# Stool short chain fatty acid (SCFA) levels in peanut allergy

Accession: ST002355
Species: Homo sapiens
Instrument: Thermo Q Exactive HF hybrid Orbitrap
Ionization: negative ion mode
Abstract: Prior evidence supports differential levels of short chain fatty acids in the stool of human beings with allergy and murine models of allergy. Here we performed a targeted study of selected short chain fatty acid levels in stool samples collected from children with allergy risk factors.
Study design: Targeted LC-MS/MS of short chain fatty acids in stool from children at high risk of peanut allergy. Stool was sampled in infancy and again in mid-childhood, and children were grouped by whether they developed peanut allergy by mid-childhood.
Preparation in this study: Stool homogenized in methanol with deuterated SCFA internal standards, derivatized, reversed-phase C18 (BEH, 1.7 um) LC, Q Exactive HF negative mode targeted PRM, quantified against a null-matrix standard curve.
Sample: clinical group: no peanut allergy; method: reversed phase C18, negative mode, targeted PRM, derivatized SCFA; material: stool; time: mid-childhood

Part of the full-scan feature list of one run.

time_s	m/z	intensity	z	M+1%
643	471.1364	6.7e3	-	-
643	371.1235	6.3e3	-	-
643	215.0090	1.1e4	-	-
643	321.1525	6.8e3	-	-
643	239.9344	6.6e3	-	-
643	458.8609	6.0e3	-	-
643	335.1469	1.2e4	-	-
643	455.2184	7.5e3	-	-
643	203.0554	6.2e3	-	-
644	215.1644	1.2e4	-	-
644	398.8858	8.3e3	-	-
644	424.1020	6.8e3	-	-
644	439.1402	9.1e3	-	-
644	244.9848	7.0e3	-	-
644	209.0117	6.6e3	-	-
644	209.9345	6.5e3	-	-
644	333.1348	6.4e3	-	-
644	456.1451	6.3e3	-	-
644	377.2723	6.1e3	-	-
644	174.9960	1.3e4	-	-
644	288.0930	1.2e4	-	-
644	381.1139	9.4e3	-	-
644	338.1969	8.0e3	-	-
644	370.1405	7.4e3	-	-
644	216.8530	7.1e3	-	-
644	228.9934	6.8e3	-	-
644	337.1840	5.9e3	-	-
645	345.2065	1.3e4	-	-
645	315.1805	1.1e4	-	-
645	359.1700	8.1e3	-	-
645	425.1247	7.2e3	-	-
645	259.8157	6.1e3	-	-
645	298.2470	6.5e3	-	-
645	417.0816	1.0e4	-	-
645	417.1114	9.8e3	-	-
645	435.1229	7.5e3	-	-
646	185.1172	8.4e3	-	-
646	180.8985	6.0e3	-	-
646	256.8458	7.7e3	-	-
646	213.1487	6.8e3	-	-
646	277.9058	6.2e3	-	-
646	425.1612	1.5e4	-	-
646	358.1114	7.6e3	-	-
646	436.1004	7.4e3	-	-
646	358.1770	2.3e4	-	-
646	360.8573	6.8e3	-	-
646	159.1014	5.9e3	-	-
646	453.1265	5.9e3	-	-
647	325.0785	1.8e4	-	-
647	325.1111	8.4e3	-	-
647	180.9288	8.3e3	-	-
647	342.9469	6.7e3	-	-
647	311.0705	6.0e3	-	-
647	366.8741	7.3e3	-	-
647	325.9003	5.9e3	-	-
647	436.1982	9.8e3	-	-
647	393.1409	7.2e3	-	-
647	323.1496	2.3e4	-	-
647	294.9845	6.5e3	-	-
647	209.9345	5.9e3	-	-
648	411.1328	9.0e3	-	-
648	381.1353	1.7e4	-	-
648	460.0855	1.5e4	-	-
648	356.1613	9.4e3	-	-
648	299.1857	8.0e3	-	-
648	373.1490	6.2e3	-	-
648	265.0301	6.2e3	-	-
648	200.9971	5.9e3	-	-
648	234.1574	8.0e3	-	-
648	286.9694	6.7e3	-	-
648	196.9428	6.3e3	-	-
649	327.1438	1.6e4	-	-
649	325.2908	1.3e4	-	-
649	483.3318	1.3e4	-	-
649	203.0554	8.8e3	-	-
649	219.8446	7.4e3	-	-
649	300.1599	7.2e3	-	-
649	396.1456	7.1e3	-	-
649	174.0009	5.9e3	-	-
649	341.1951	7.1e3	-	-
650	174.9962	1.4e4	-	-
650	343.0789	8.9e3	-	-
650	168.8350	8.0e3	-	-
650	259.8157	6.8e3	-	-
650	298.2479	6.7e3	-	-
650	189.9201	6.6e3	-	-
650	283.1545	6.4e3	-	-
650	156.0653	6.1e3	-	-
650	187.8725	7.5e3	-	-
650	336.8554	6.7e3	-	-
650	291.1059	6.6e3	-	-
650	312.8354	6.4e3	-	-
650	172.8292	6.3e3	-	-
650	219.8617	6.0e3	-	-
650	233.9461	6.0e3	-	-
650	299.0624	1.9e4	-	-
650	325.2873	1.8e4	-	-
650	491.0859	1.5e4	-	-
650	393.1409	6.4e3	-	-
650	297.0587	2.1e4	-	-
650	272.0439	1.7e4	-	-
650	266.9472	9.6e3	-	-
650	259.1909	8.3e3	-	-
651	255.1207	1.1e4	-	-
651	229.1802	7.0e3	-	-
651	379.2332	6.4e3	-	-
651	475.1377	7.4e3	-	-
651	386.1638	7.2e3	-	-
651	194.9048	6.9e3	-	-
651	379.1191	6.6e3	-	-
651	311.2659	6.3e3	-	-
651	180.8985	6.4e3	-	-
651	342.9470	6.3e3	-	-
652	351.1232	9.1e3	-	-
652	496.1011	8.1e3	-	-
652	277.9058	6.3e3	-	-
652	395.1772	6.2e3	-	-
652	314.1101	1.1e4	-	-
652	257.1753	8.8e3	-	-
652	324.1388	2.1e4	-	-
652	341.1288	1.8e4	-	-
652	383.1336	7.8e3	-	-
652	488.1165	6.4e3	-	-
652	278.1333	2.1e4	-	-
652	271.1910	1.8e4	-	-
652	464.2759	1.1e4	-	-
652	408.1539	8.5e3	-	-
652	453.1266	8.0e3	-	-
652	162.9113	7.9e3	-	-
652	252.8830	6.4e3	-	-
653	325.0814	1.5e4	-	-
653	159.9806	6.2e3	-	-
653	398.8858	7.5e3	-	-
653	341.1951	6.9e3	-	-
653	269.1390	6.8e3	-	-
653	236.8569	6.5e3	-	-
653	336.8554	6.2e3	-	-
653	436.1982	9.2e3	-	-
653	274.8852	6.9e3	-	-
653	159.1014	6.4e3	-	-
654	343.1390	1.1e4	-	-
654	409.1454	7.4e3	-	-
654	426.8474	6.3e3	-	-
654	475.1281	6.0e3	-	-
654	481.1449	1.8e4	-	-
654	333.1290	1.4e4	-	-
654	403.1287	8.1e3	-	-
654	286.9077	7.2e3	-	-
654	437.1140	6.1e3	-	-
655	187.9408	7.2e3	-	-
655	186.1125	6.2e3	-	-
655	327.1119	6.1e3	-	-
655	271.1547	6.1e3	-	-
655	297.2462	1.5e4	-	-
655	325.2910	1.0e4	-	-
655	174.9973	7.5e3	-	-
655	234.1574	6.1e3	-	-
656	255.1596	1.5e4	-	-
656	333.1351	6.7e3	-	-
656	361.0628	1.1e4	-	-
656	417.1110	8.0e3	-	-
656	371.1891	6.7e3	-	-
656	355.1392	7.3e3	-	-
656	281.1753	6.9e3	-	-
656	247.8895	6.3e3	-	-
657	297.0467	8.0e3	-	-
657	453.1266	6.7e3	-	-
657	242.0331	1.2e4	-	-
657	269.1543	8.4e3	-	-
657	357.1547	6.0e3	-	-
658	325.2870	1.7e4	-	-
658	174.9957	1.2e4	-	-
